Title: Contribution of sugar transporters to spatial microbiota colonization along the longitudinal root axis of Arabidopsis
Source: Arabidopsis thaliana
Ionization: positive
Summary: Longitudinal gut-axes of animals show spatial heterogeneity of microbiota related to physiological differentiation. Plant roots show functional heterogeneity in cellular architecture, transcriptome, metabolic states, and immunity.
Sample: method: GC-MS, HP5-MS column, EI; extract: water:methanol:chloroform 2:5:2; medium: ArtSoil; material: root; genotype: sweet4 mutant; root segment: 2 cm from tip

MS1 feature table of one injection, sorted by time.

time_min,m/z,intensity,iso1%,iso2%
14.60,286.0,3.5e3,-,-
14.60,170.1,3.3e3,-,-
14.60,290.1,3.2e3,-,-
14.60,256.0,3.1e3,-,-
14.60,150.9,2.3e3,-,-
14.60,168.0,2.2e3,-,-
14.60,284.1,1.9e3,-,-
14.60,228.0,6.1e3,-,-
14.60,341.1,3.7e3,-,-
14.60,340.0,2.4e3,-,-
14.61,300.1,2.5e3,-,-
14.61,364.2,1.5e4,-,-
14.61,554.3,2.7e3,50,-
14.61,350.1,2.0e3,36,-
14.64,402.1,2.3e3,-,-
14.64,403.2,1.4e4,-,-
14.64,503.3,1.4e4,49,26
14.64,404.2,6.6e3,-,-
14.65,405.2,4.2e3,29,-
14.65,160.0,4.7e3,-,-
14.68,318.1,3.9e3,-,-
14.68,347.1,3.0e3,34,-
14.68,81.0,2.6e3,-,-
14.68,435.2,1.2e4,45,26
14.68,143.0,1.0e4,-,-
14.68,317.1,9.2e3,-,-
14.68,265.1,5.7e3,27,-
14.68,230.1,4.5e3,-,-
14.68,208.0,3.0e3,-,-
14.68,279.0,2.2e3,32,-
14.68,334.1,1.9e3,-,-
14.68,291.1,1.3e4,30,20
14.68,169.1,1.0e4,-,-
14.68,221.1,9.6e3,27,18
14.68,361.2,9.2e3,34,19
14.68,345.1,8.7e3,38,-
14.68,306.1,7.8e3,-,-
14.68,393.2,7.4e3,-,-
14.68,332.1,7.3e3,-,-
14.68,271.1,5.6e3,-,-
14.68,146.1,5.1e3,-,-
14.68,145.0,4.3e3,-,-
14.68,333.1,4.2e3,-,-
14.68,394.2,3.2e3,-,-
14.68,422.2,2.8e3,37,28
14.69,177.0,3.3e3,-,-
14.69,379.1,2.3e3,39,-
14.70,295.1,2.5e3,29,20
14.74,241.1,6.1e3,-,-
14.75,87.0,7.1e3,-,-
14.75,61.0,4.3e3,7,-
14.75,107.0,3.4e3,-,-
14.75,185.0,3.3e3,-,-
14.75,182.0,2.7e3,-,-
14.75,245.1,1.5e4,-,-
14.75,115.0,1.4e4,-,-
14.75,265.1,1.3e4,27,17
14.75,174.1,1.2e4,-,-
14.75,390.2,1.1e4,38,24
14.75,268.1,1.1e4,-,-
14.75,228.1,9.6e3,-,-
14.75,82.0,8.3e3,-,-
14.75,144.0,7.8e3,-,-
14.75,200.0,7.4e3,-,-
14.75,86.0,6.7e3,-,-
14.75,126.0,6.5e3,-,-
14.75,248.1,6.2e3,-,-
14.75,151.0,6.0e3,-,-
14.75,303.1,5.7e3,-,-
14.75,85.0,5.4e3,-,-
14.75,84.0,5.1e3,-,-
14.75,67.0,5.0e3,-,-
14.75,70.0,4.8e3,-,-
14.75,316.1,4.7e3,-,-
14.75,198.0,4.6e3,-,-
14.75,71.1,4.5e3,-,-
14.75,286.1,4.4e3,31,-
14.75,196.0,4.3e3,-,-
14.75,433.2,4.1e3,-,-
14.75,154.0,3.8e3,-,-
14.75,111.0,3.5e3,-,-
14.75,523.3,3.5e3,53,27
14.75,335.1,3.5e3,-,-
14.75,272.1,3.2e3,-,-
14.75,180.0,3.2e3,-,-
14.75,258.1,3.1e3,-,-
14.75,379.1,2.9e3,41,-
14.75,249.1,2.8e3,-,-
14.75,288.1,2.8e3,-,-
14.75,110.0,2.8e3,-,-
14.75,289.1,2.5e3,-,-
14.75,314.1,2.5e3,-,-
14.75,394.1,2.4e3,43,17
14.75,351.1,2.0e3,-,-
14.75,284.1,2.0e3,-,-
14.75,273.0,1.9e3,-,-
14.75,295.1,1.9e3,-,-
14.75,556.3,1.8e3,30,-
14.75,199.0,1.8e3,-,-
14.75,142.0,1.8e4,-,-
